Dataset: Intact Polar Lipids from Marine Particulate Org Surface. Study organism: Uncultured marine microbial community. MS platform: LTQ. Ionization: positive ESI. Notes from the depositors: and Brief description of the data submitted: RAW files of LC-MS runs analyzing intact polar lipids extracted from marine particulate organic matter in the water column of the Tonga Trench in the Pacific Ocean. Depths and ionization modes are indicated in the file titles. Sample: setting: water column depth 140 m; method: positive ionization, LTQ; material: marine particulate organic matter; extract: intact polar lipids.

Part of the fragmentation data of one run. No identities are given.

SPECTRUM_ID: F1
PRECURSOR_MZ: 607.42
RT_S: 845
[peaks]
170.957 [15]
209.098 [18]
215.228 [20]
251.060 [16]
257.153 [32]
323.298 [14]
331.360 [17]
332.384 [28]
333.303 [45]
335.312 [16]
393.139 [20]
448.217 [19]
459.436 [17]
497.392 [32]
504.303 [15]
514.448 [55]
515.551 [60]
523.419 [15]
524.761 [18]
570.372 [33]
588.356 [100]
589.469 [64]

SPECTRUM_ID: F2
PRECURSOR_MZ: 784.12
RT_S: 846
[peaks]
481.474 [15]
495.538 [21]
509.428 [100]
523.441 [48]
537.311 [38]
538.562 [38]
589.065 [35]
590.025 [17]
602.564 [21]
603.481 [27]
620.548 [26]
621.521 [17]
643.503 [27]
684.488 [19]
685.509 [15]
725.421 [31]
747.179 [26]
748.240 [18]
751.317 [30]
764.800 [50]
765.444 [81]
766.280 [23]

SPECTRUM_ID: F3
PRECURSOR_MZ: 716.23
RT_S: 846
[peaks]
283.220 [7]
285.182 [100]
309.302 [36]
518.397 [20]
519.476 [29]
535.246 [14]
536.563 [42]
537.446 [41]
554.413 [10]
575.499 [8]
612.132 [53]
613.163 [31]
614.174 [14]
654.512 [6]
655.119 [16]
656.183 [16]
680.498 [9]
681.452 [11]
683.193 [11]
697.253 [25]
698.381 [17]
699.242 [15]

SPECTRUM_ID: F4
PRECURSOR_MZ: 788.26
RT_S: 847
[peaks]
257.153 [4]
305.250 [6]
331.199 [13]
332.151 [8]
333.203 [49]
334.186 [32]
335.237 [5]
336.342 [4]
498.451 [4]
515.286 [10]
516.424 [11]
589.428 [6]
590.512 [16]
593.042 [7]
607.607 [34]
608.444 [100]
751.454 [4]
752.379 [21]
754.610 [8]
755.414 [13]
769.470 [13]
770.367 [9]

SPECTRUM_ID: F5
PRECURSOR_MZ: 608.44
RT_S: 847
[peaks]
214.141 [11]
223.131 [14]
239.230 [14]
241.245 [12]
242.177 [13]
257.159 [19]
259.207 [17]
295.147 [12]
331.269 [21]
333.240 [24]
334.403 [19]
335.325 [17]
336.261 [23]
414.301 [20]
456.426 [11]
497.021 [13]
498.409 [15]
515.421 [34]
516.366 [73]
534.271 [13]
589.524 [21]
590.504 [100]

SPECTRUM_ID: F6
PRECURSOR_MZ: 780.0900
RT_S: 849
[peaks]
470.394 [15]
507.178 [14]
522.616 [14]
529.776 [15]
537.217 [13]
581.460 [24]
582.478 [30]
584.827 [34]
585.578 [21]
598.500 [59]
599.548 [27]
600.622 [46]
616.584 [31]
617.652 [27]
639.870 [16]
743.434 [23]
744.362 [28]
747.436 [45]
748.328 [24]
760.582 [72]
761.473 [100]
762.451 [55]

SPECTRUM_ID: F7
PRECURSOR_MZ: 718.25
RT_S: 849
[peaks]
283.251 [3]
285.131 [100]
286.156 [34]
309.212 [19]
310.209 [19]
311.280 [38]
312.345 [2]
519.405 [4]
520.405 [22]
521.460 [19]
537.088 [14]
538.211 [55]
539.292 [44]
554.593 [2]
555.528 [2]
577.470 [2]
657.298 [3]
682.349 [10]
683.387 [5]
685.296 [2]
699.197 [11]
700.489 [17]

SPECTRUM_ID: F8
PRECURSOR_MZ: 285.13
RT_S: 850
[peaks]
81.008 [19]
85.007 [6]
94.931 [59]
96.094 [11]
96.986 [23]
97.962 [3]
103.075 [4]
109.101 [44]
110.012 [4]
111.122 [29]
117.018 [5]
123.090 [33]
124.006 [9]
137.133 [21]
159.145 [3]
192.203 [3]
193.230 [3]
209.223 [4]
210.957 [36]
212.214 [14]
229.239 [100]
230.085 [21]

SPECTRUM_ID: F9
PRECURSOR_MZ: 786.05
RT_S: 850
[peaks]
257.075 [18]
331.207 [100]
332.208 [28]
333.241 [57]
335.249 [10]
495.312 [11]
515.483 [11]
535.243 [10]
587.485 [12]
588.586 [11]
589.498 [19]
592.004 [25]
605.398 [90]
606.382 [81]
607.490 [88]
749.718 [35]
750.550 [22]
751.348 [16]
754.477 [15]
766.568 [23]
767.410 [36]
768.412 [15]

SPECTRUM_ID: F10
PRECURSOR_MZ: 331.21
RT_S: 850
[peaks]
117.025 [9]
118.968 [14]
121.085 [11]
133.132 [13]
135.030 [16]
141.168 [13]
145.146 [30]
155.092 [33]
159.047 [14]
161.037 [42]
163.043 [19]
169.118 [21]
173.127 [41]
182.845 [12]
213.164 [17]
215.230 [8]
239.280 [100]
241.091 [16]
253.972 [9]
257.186 [50]
258.219 [20]
303.255 [13]

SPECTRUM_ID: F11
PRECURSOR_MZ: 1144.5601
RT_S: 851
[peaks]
385.383 [14]
487.285 [24]
501.329 [11]
563.494 [16]
573.554 [13]
629.302 [31]
641.448 [15]
799.443 [28]
864.555 [10]
865.513 [13]
866.590 [17]
907.357 [100]
908.295 [53]
1083.586 [12]
1085.642 [13]
1099.645 [12]
1101.153 [11]
1111.450 [19]
1113.318 [19]
1125.559 [28]
1126.452 [22]
1127.545 [38]

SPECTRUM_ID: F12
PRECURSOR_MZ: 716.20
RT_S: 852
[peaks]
283.235 [8]
285.190 [100]
309.267 [38]
518.355 [16]
519.364 [41]
535.364 [6]
536.428 [36]
537.272 [49]
554.308 [5]
575.439 [9]
612.162 [36]
613.235 [18]
614.215 [7]
655.149 [14]
656.450 [6]
679.019 [5]
680.399 [7]
681.407 [13]
683.235 [5]
697.300 [20]
698.503 [26]
699.229 [13]

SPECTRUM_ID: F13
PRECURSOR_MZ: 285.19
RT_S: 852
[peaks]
83.105 [4]
94.917 [71]
100.897 [8]
109.039 [27]
111.007 [9]
123.140 [39]
135.122 [5]
135.909 [4]
137.163 [24]
145.021 [6]
149.125 [3]
151.162 [19]
162.966 [30]
193.112 [7]
201.187 [14]
210.945 [36]
227.268 [5]
229.083 [100]

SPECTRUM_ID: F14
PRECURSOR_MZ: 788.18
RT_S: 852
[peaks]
241.195 [5]
257.206 [6]
331.075 [14]
332.361 [11]
333.237 [55]
334.289 [37]
335.335 [6]
515.268 [10]
516.412 [8]
589.465 [8]
590.421 [14]
593.051 [7]
607.375 [60]
608.385 [100]
648.029 [5]
751.265 [15]
752.346 [21]
754.697 [10]
755.392 [12]
768.428 [7]
769.461 [13]
770.394 [9]

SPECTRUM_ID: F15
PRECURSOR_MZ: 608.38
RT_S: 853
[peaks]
239.207 [20]
241.229 [18]
255.275 [28]
257.248 [16]
259.204 [22]
294.304 [19]
331.245 [49]
333.234 [68]
334.285 [28]
335.401 [36]
336.343 [22]
414.453 [18]
497.406 [26]
498.317 [30]
506.217 [18]
515.449 [67]
516.532 [76]
517.465 [21]
534.491 [44]
580.339 [23]
589.373 [93]
590.460 [100]

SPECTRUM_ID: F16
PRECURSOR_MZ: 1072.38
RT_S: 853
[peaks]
313.342 [25]
415.309 [100]
511.245 [24]
513.282 [17]
527.284 [44]
528.306 [27]
529.245 [48]
530.316 [13]
531.219 [21]
543.229 [15]
617.490 [16]
641.424 [23]
727.411 [41]
799.468 [13]
876.274 [15]
877.547 [17]
1035.017 [14]
1038.597 [13]
1052.382 [24]
1053.384 [44]
1054.411 [41]
1055.567 [23]

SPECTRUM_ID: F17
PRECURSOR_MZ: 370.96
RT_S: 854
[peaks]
116.871 [4]
160.926 [2]
195.062 [42]
203.081 [3]
234.834 [1]
237.074 [2]
252.885 [3]
268.956 [9]
286.963 [3]
294.975 [14]
310.932 [26]
312.991 [2]
314.141 [8]
315.247 [2]
328.956 [100]
329.982 [1]
352.358 [2]
353.025 [28]
354.158 [1]
355.081 [2]

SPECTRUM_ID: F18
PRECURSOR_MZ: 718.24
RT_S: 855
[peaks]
283.203 [5]
284.272 [4]
285.222 [100]
286.288 [36]
309.201 [19]
310.178 [16]
311.243 [38]
519.300 [5]
520.484 [27]
521.533 [19]
536.996 [11]
538.139 [54]
539.222 [45]
556.540 [2]
577.515 [3]
657.170 [2]
682.419 [9]
683.376 [4]
685.085 [3]
699.258 [4]
699.929 [11]
700.961 [7]

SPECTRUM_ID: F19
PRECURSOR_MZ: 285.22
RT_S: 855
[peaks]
79.002 [3]
80.961 [20]
82.970 [3]
84.052 [3]
85.115 [3]
89.098 [3]
93.994 [4]
95.013 [82]
95.994 [18]
97.041 [29]
102.894 [13]
109.042 [45]
111.078 [21]
116.994 [16]
123.136 [44]
136.026 [5]
137.015 [12]
145.164 [3]
193.174 [3]
211.115 [44]
229.227 [100]
230.270 [9]

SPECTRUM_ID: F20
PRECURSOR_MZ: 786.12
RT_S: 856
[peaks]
239.155 [12]
331.210 [88]
332.237 [39]
333.242 [74]
483.404 [12]
495.517 [12]
515.390 [13]
587.433 [12]
589.429 [12]
591.702 [60]
605.390 [67]
606.422 [94]
607.521 [100]
749.528 [25]
750.486 [35]
751.398 [15]
752.528 [15]
754.584 [24]
766.478 [21]
767.318 [40]
768.294 [30]
769.391 [21]

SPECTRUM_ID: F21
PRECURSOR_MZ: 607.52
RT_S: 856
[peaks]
215.229 [37]
239.103 [49]
241.149 [48]
253.135 [34]
261.299 [26]
263.146 [32]
265.216 [24]
323.256 [29]
331.173 [33]
333.162 [96]
361.430 [25]
367.284 [23]
385.297 [23]
419.337 [27]
486.803 [37]
496.921 [37]
497.560 [33]
514.366 [23]
515.361 [68]
532.423 [27]
588.333 [53]
589.525 [100]

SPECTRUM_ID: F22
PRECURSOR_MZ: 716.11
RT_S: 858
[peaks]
283.170 [15]
285.247 [50]
309.243 [41]
459.193 [20]
489.186 [15]
518.352 [34]
519.566 [27]
535.704 [21]
536.449 [28]
537.052 [27]
612.199 [100]
613.336 [53]
655.267 [56]
656.341 [24]
670.820 [16]
673.039 [20]
683.221 [43]
684.234 [22]
696.724 [81]
697.519 [57]
698.576 [47]
699.389 [24]

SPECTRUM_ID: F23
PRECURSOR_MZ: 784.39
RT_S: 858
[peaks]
331.294 [42]
495.230 [23]
509.439 [21]
524.411 [29]
537.523 [21]
547.191 [21]
589.073 [29]
603.945 [22]
605.396 [55]
643.452 [38]
685.490 [37]
686.523 [24]
723.305 [20]
724.436 [21]
725.307 [49]
737.582 [20]
751.322 [24]
752.390 [26]
764.696 [24]
765.399 [100]
766.461 [98]
767.613 [39]

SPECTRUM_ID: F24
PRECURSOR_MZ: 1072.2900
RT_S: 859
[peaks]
311.268 [16]
313.299 [23]
415.175 [100]
501.307 [20]
511.254 [36]
513.320 [26]
527.184 [54]
528.247 [36]
529.223 [65]
530.197 [24]
531.259 [24]
543.188 [18]
545.253 [18]
641.511 [25]
727.500 [37]
876.403 [34]
877.288 [24]
1035.039 [25]
1052.512 [34]
1053.460 [64]
1054.436 [32]
1055.364 [42]

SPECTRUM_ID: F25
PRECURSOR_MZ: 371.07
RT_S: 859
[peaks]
116.881 [4]
159.038 [1]
160.995 [2]
195.036 [44]
196.068 [1]
203.081 [3]
234.846 [1]
237.126 [3]
252.854 [4]
268.928 [9]
286.936 [3]
294.945 [14]
310.923 [26]
313.196 [1]
314.191 [6]
315.120 [1]
328.956 [100]
330.006 [2]
352.331 [3]
353.029 [27]
354.018 [1]
355.214 [2]

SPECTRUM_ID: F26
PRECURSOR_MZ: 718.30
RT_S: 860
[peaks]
283.184 [2]
284.093 [2]
285.201 [100]
286.192 [24]
309.211 [16]
310.335 [15]
311.267 [46]
519.479 [6]
520.425 [15]
521.473 [26]
536.963 [10]
538.195 [48]
539.273 [53]
555.458 [3]
614.192 [3]
657.093 [3]
682.199 [6]
683.452 [5]
685.199 [2]
699.051 [3]
699.652 [6]
700.674 [11]

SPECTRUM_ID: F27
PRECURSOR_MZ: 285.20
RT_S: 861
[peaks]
78.958 [4]
81.023 [38]
82.996 [7]
86.091 [5]
88.997 [3]
93.062 [4]
95.056 [67]
96.042 [4]
97.082 [28]
103.017 [7]
109.064 [58]
109.958 [5]
111.004 [18]
117.056 [3]
123.084 [47]
137.070 [14]
150.992 [14]
153.133 [3]
193.160 [4]
211.145 [49]
229.091 [100]
230.213 [37]

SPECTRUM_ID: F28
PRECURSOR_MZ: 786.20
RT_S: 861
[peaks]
239.277 [9]
257.135 [13]
331.257 [67]
332.168 [32]
333.218 [60]
495.347 [10]
503.348 [10]
589.515 [19]
591.239 [9]
591.950 [37]
605.364 [32]
606.412 [75]
607.383 [100]
749.352 [12]
750.380 [21]
751.332 [21]
752.450 [10]
754.453 [15]
766.878 [17]
767.661 [19]
768.432 [12]
769.138 [9]

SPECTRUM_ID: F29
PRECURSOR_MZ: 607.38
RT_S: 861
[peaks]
227.167 [19]
239.134 [18]
255.089 [21]
257.095 [29]
331.245 [83]
332.378 [18]
333.298 [61]
335.256 [40]
364.325 [19]
375.324 [19]
377.305 [20]
421.379 [19]
453.227 [19]
471.462 [19]
491.404 [38]
497.320 [30]
514.202 [26]
515.396 [100]
533.454 [35]
538.269 [18]
588.482 [19]
589.443 [58]

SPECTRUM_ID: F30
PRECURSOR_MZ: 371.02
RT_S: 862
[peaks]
117.019 [2]
160.992 [1]
194.916 [30]
203.072 [2]
237.024 [2]
252.881 [2]
268.897 [6]
287.034 [1]
294.958 [9]
310.924 [21]
313.086 [1]
329.023 [100]
353.080 [21]
